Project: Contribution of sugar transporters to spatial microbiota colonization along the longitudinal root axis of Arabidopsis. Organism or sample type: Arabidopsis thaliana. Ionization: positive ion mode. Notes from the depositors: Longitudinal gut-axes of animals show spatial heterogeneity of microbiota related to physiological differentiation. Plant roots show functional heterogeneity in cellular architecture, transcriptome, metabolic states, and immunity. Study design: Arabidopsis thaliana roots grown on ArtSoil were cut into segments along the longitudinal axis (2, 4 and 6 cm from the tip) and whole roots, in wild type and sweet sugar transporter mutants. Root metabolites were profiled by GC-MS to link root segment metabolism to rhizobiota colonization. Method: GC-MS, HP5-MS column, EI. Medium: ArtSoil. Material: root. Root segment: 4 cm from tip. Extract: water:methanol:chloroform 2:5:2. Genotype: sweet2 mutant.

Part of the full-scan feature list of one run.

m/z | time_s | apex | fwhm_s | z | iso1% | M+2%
325.0 | 1244 | 1.7e3 | 2 | 1 | 28 | -
429.1 | 1244 | 1.0e4 | 2 | 1 | 39 | 30
341.0 | 1244 | 5.2e3 | 2 | - | - | -
342.0 | 1244 | 2.0e3 | 2 | - | - | -
400.9 | 1244 | 1.6e3 | 2 | - | - | -
279.0 | 1244 | 1.5e3 | 2 | - | - | -
295.1 | 1244 | 4.5e3 | 2 | 1 | 31 | 28
503.1 | 1244 | 3.8e3 | 2 | 1 | 44 | -
369.1 | 1244 | 2.3e3 | 2 | - | - | -
415.0 | 1244 | 2.0e3 | 2 | 1 | 37 | -
156.0 | 1244 | 1.5e3 | 32 | - | - | -
370.0 | 1244 | 1.5e3 | 1 | 1 | 35 | 16
505.1 | 1244 | 1.3e3 | 2 | 1 | 34 | -
204.1 | 1251 | 4.8e3 | 2 | - | - | -
355.1 | 1251 | 2.0e3 | 2 | - | - | -
361.1 | 1251 | 3.2e3 | 2 | - | - | -
284.0 | 1251 | 1.6e3 | 2 | - | - | -
271.0 | 1256 | 1.5e3 | 2 | 1 | 26 | -
169.0 | 1256 | 1.6e3 | 2 | - | - | -
362.1 | 1256 | 1.5e3 | 2 | - | - | -
243.0 | 1256 | 1.2e3 | 2 | 1 | 25 | -
361.2 | 1256 | 3.5e3 | 2 | - | - | -
196.0 | 1256 | 1.5e3 | 2 | - | - | -
361.1 | 1260 | 1.9e3 | 2 | 1 | 35 | 28
369.1 | 1266 | 1.8e3 | 2 | 1 | 32 | 25
221.1 | 1266 | 5.5e3 | 2 | - | - | -
295.0 | 1266 | 3.0e3 | 2 | 1 | 34 | -
222.0 | 1266 | 1.5e3 | 2 | - | - | -
71.1 | 1267 | 6.7e3 | 2 | - | - | -
145.0 | 1267 | 5.1e3 | 2 | - | - | -
70.0 | 1267 | 4.1e3 | 2 | - | - | -
159.0 | 1267 | 4.1e3 | 2 | 1 | 17 | -
139.1 | 1267 | 3.9e3 | 2 | - | - | -
171.0 | 1267 | 1.7e3 | 2 | - | - | -
151.0 | 1267 | 1.6e3 | 3 | - | - | -
230.0 | 1267 | 1.3e3 | 2 | - | - | -
257.0 | 1267 | 1.2e3 | 3 | - | - | -
117.0 | 1267 | 8.3e3 | 2 | - | - | -
111.1 | 1267 | 8.1e3 | 2 | - | - | -
83.1 | 1267 | 7.4e3 | 2 | - | - | -
129.0 | 1267 | 6.4e3 | 2 | - | - | -
213.1 | 1267 | 6.1e3 | 1 | 1 | 20 | -
98.0 | 1267 | 5.5e3 | 2 | - | - | -
85.1 | 1267 | 5.2e3 | 2 | - | - | -
95.0 | 1267 | 5.0e3 | 2 | - | - | -
82.0 | 1267 | 4.2e3 | 2 | - | - | -
132.0 | 1267 | 4.0e3 | 2 | - | - | -
143.0 | 1267 | 3.8e3 | 2 | - | - | -
112.0 | 1267 | 3.7e3 | 2 | - | - | -
109.1 | 1267 | 3.4e3 | 2 | - | - | -
113.0 | 1267 | 3.3e3 | 2 | - | - | -
215.1 | 1267 | 3.3e3 | 2 | 1 | 24 | -
172.0 | 1267 | 2.9e3 | 2 | - | - | -
99.0 | 1267 | 2.8e3 | 2 | - | - | -
246.1 | 1267 | 2.6e3 | 2 | - | - | -
173.1 | 1267 | 2.4e3 | 2 | - | - | -
154.1 | 1267 | 2.2e3 | 2 | - | - | -
231.1 | 1267 | 2.0e3 | 1 | - | - | -
170.0 | 1267 | 1.9e3 | 1 | - | - | -
137.1 | 1267 | 1.8e3 | 2 | - | - | -
169.1 | 1267 | 1.8e3 | 2 | - | - | -
185.1 | 1267 | 1.7e3 | 2 | - | - | -
228.1 | 1267 | 1.6e3 | 2 | - | - | -
110.0 | 1267 | 1.5e3 | 2 | - | - | -
138.0 | 1267 | 1.4e3 | 2 | - | - | -
198.0 | 1267 | 1.4e3 | 2 | - | - | -
341.2 | 1267 | 8.2e3 | 2 | 1 | 30 | -
247.1 | 1267 | 6.5e3 | 2 | 1 | 17 | -
357.3 | 1267 | 5.5e3 | 2 | 1 | 33 | 13
91.0 | 1267 | 3.9e3 | 2 | - | - | -
156.0 | 1267 | 3.4e3 | 2 | - | - | -
84.1 | 1267 | 3.4e3 | 2 | - | - | -
157.0 | 1267 | 3.2e3 | 2 | - | - | -
123.1 | 1267 | 2.9e3 | 2 | - | - | -
325.2 | 1267 | 2.6e3 | 2 | 1 | 31 | -
229.1 | 1267 | 2.3e3 | 2 | - | - | -
497.4 | 1267 | 2.1e3 | 1 | 1 | 37 | -
130.0 | 1267 | 1.7e3 | 2 | - | - | -
340.2 | 1267 | 1.7e3 | 1 | - | - | -
288.1 | 1267 | 1.4e3 | 2 | 1 | 21 | 22
68.1 | 1267 | 1.4e3 | 2 | - | - | -
395.3 | 1267 | 1.3e3 | 1 | 1 | 35 | -
140.1 | 1267 | 1.2e3 | 2 | - | - | -
175.0 | 1267 | 1.2e3 | 2 | - | - | -
204.1 | 1269 | 3.6e3 | 2 | - | - | -
361.1 | 1269 | 1.6e3 | 2 | 1 | 32 | 16
113.1 | 1271 | 5.3e3 | 3 | - | - | -
123.1 | 1271 | 3.1e3 | 3 | - | - | -
146.0 | 1271 | 2.0e3 | 2 | - | - | -
68.0 | 1271 | 1.9e3 | 3 | - | - | -
116.0 | 1271 | 1.9e3 | 4 | - | - | -
118.0 | 1271 | 1.8e3 | 3 | - | - | -
114.0 | 1271 | 1.3e3 | 2 | - | - | -
117.0 | 1271 | 1.1e4 | 3 | - | - | -
97.1 | 1271 | 1.0e4 | 3 | - | - | -
83.1 | 1271 | 1.0e4 | 3 | - | - | -
129.0 | 1271 | 9.8e3 | 3 | - | - | -
213.1 | 1271 | 8.4e3 | 2 | 1 | 19 | -
159.0 | 1271 | 8.1e3 | 2 | 1 | 16 | -
145.1 | 1271 | 8.1e3 | 2 | - | - | -
98.0 | 1271 | 7.8e3 | 3 | - | - | -
247.1 | 1271 | 7.8e3 | 2 | 1 | 21 | -
85.1 | 1271 | 7.2e3 | 3 | - | - | -
95.1 | 1271 | 7.2e3 | 3 | - | - | -
70.1 | 1271 | 6.1e3 | 2 | - | - | -
112.1 | 1271 | 5.8e3 | 3 | - | - | -
143.0 | 1271 | 5.5e3 | 2 | - | - | -
246.1 | 1271 | 5.4e3 | 1 | - | - | -
139.1 | 1271 | 5.2e3 | 3 | - | - | -
81.0 | 1271 | 5.0e3 | 3 | - | - | -
229.1 | 1271 | 5.0e3 | 2 | - | - | -
82.0 | 1271 | 4.9e3 | 3 | - | - | -
84.1 | 1271 | 4.7e3 | 3 | - | - | -
109.1 | 1271 | 4.6e3 | 3 | - | - | -
172.0 | 1271 | 4.6e3 | 2 | - | - | -
169.1 | 1271 | 4.5e3 | 2 | - | - | -
231.1 | 1271 | 4.5e3 | 2 | - | - | -
91.0 | 1271 | 4.4e3 | 3 | - | - | -
157.0 | 1271 | 4.0e3 | 3 | - | - | -
173.1 | 1271 | 4.0e3 | 3 | - | - | -
154.0 | 1271 | 2.9e3 | 3 | - | - | -
170.1 | 1271 | 2.8e3 | 2 | - | - | -
497.4 | 1271 | 2.8e3 | 3 | 1 | 41 | 16
138.1 | 1271 | 2.4e3 | 2 | - | - | -
110.1 | 1271 | 2.1e3 | 3 | - | - | -
130.0 | 1271 | 2.1e3 | 3 | - | - | -
128.0 | 1271 | 2.0e3 | 3 | - | - | -
356.2 | 1271 | 1.8e3 | 3 | - | - | -
168.1 | 1271 | 1.3e3 | 3 | - | - | -
250.1 | 1271 | 1.3e3 | 3 | - | - | -
71.1 | 1272 | 9.8e3 | 3 | - | - | -
357.3 | 1272 | 9.7e3 | 3 | 1 | 25 | 11
228.1 | 1272 | 3.8e3 | 2 | - | - | -
67.0 | 1272 | 3.6e3 | 4 | - | - | -
215.1 | 1272 | 3.5e3 | 2 | - | - | -
266.2 | 1272 | 3.4e3 | 3 | - | - | -
137.1 | 1272 | 2.2e3 | 3 | - | - | -
230.1 | 1272 | 1.7e3 | 2 | - | - | -
158.0 | 1272 | 1.6e3 | 4 | - | - | -
257.0 | 1272 | 1.6e3 | 3 | - | - | -
140.1 | 1272 | 1.5e3 | 3 | - | - | -
199.0 | 1272 | 1.2e3 | 3 | - | - | -
190.0 | 1272 | 1.2e3 | 3 | - | - | -
171.0 | 1272 | 3.1e3 | 3 | - | - | -
325.2 | 1272 | 3.0e3 | 3 | - | - | -
121.0 | 1272 | 1.8e3 | 3 | - | - | -
340.2 | 1272 | 1.5e3 | 3 | - | - | -
124.0 | 1272 | 1.5e3 | 3 | - | - | -
167.0 | 1272 | 1.5e3 | 2 | - | - | -
99.1 | 1272 | 3.9e3 | 3 | - | - | -
141.1 | 1272 | 1.5e3 | 3 | - | - | -
132.0 | 1272 | 6.4e3 | 3 | - | - | -
72.1 | 1272 | 2.1e3 | 4 | - | - | -
155.1 | 1272 | 1.6e3 | 4 | - | - | -
198.0 | 1272 | 1.5e3 | 3 | - | - | -
185.1 | 1273 | 9.2e3 | 2 | 1 | 20 | -
414.3 | 1273 | 2.9e3 | 2 | 1 | 31 | -
183.1 | 1273 | 1.3e3 | 3 | - | - | -
156.1 | 1273 | 5.4e3 | 3 | - | - | -
324.2 | 1273 | 3.7e3 | 1 | - | - | -
125.0 | 1273 | 2.7e3 | 3 | - | - | -
395.4 | 1273 | 2.3e3 | 2 | 1 | 40 | -
232.0 | 1277 | 1.8e3 | 6 | - | - | -
158.0 | 1281 | 1.2e3 | 7 | - | - | -
204.1 | 1284 | 7.7e3 | 2 | - | - | -
239.0 | 1284 | 3.5e3 | 2 | 1 | 24 | -
158.9 | 1284 | 1.2e3 | 3 | - | - | -
175.9 | 1285 | 1.4e3 | 37 | - | - | -
145.0 | 1287 | 1.4e3 | 3 | - | - | -
295.1 | 1288 | 6.0e3 | 2 | 1 | 31 | 22
503.2 | 1288 | 4.5e3 | 2 | 1 | 43 | -
415.0 | 1288 | 1.6e3 | 2 | 1 | 45 | -
279.0 | 1288 | 1.4e3 | 2 | - | - | -
429.1 | 1288 | 9.3e3 | 2 | 1 | 42 | -
431.1 | 1288 | 2.9e3 | 2 | 1 | 41 | 16
369.1 | 1288 | 2.5e3 | 2 | 1 | 37 | 30
400.9 | 1288 | 1.7e3 | 2 | 1 | 41 | -
505.1 | 1288 | 1.6e3 | 2 | 1 | 45 | -
297.0 | 1296 | 1.2e3 | 2 | - | - | -
158.9 | 1296 | 1.3e3 | 4 | - | - | -
239.0 | 1296 | 2.5e3 | 2 | - | - | -
137.0 | 1296 | 2.2e3 | 2 | - | - | -
205.1 | 1297 | 5.7e3 | 2 | - | - | -
357.1 | 1297 | 2.1e3 | 2 | - | - | -
206.0 | 1297 | 2.6e3 | 3 | - | - | -
233.1 | 1297 | 1.6e3 | 2 | - | - | -
219.0 | 1297 | 2.4e3 | 3 | - | - | -
243.0 | 1297 | 1.4e3 | 2 | - | - | -
271.0 | 1297 | 1.3e3 | 3 | - | - | -
218.1 | 1297 | 5.5e3 | 2 | - | - | -
289.1 | 1297 | 3.0e3 | 2 | - | - | -
319.1 | 1297 | 2.5e3 | 2 | - | - | -
169.0 | 1297 | 1.8e3 | 3 | - | - | -
143.0 | 1297 | 1.7e3 | 3 | - | - | -
130.0 | 1297 | 1.5e3 | 3 | - | - | -
434.2 | 1297 | 1.3e3 | 2 | - | - | -
190.0 | 1297 | 1.3e3 | 4 | - | - | -
129.0 | 1297 | 6.2e3 | 2 | - | - | -
318.1 | 1297 | 4.5e3 | 2 | - | - | -
305.1 | 1297 | 3.6e3 | 2 | - | - | -
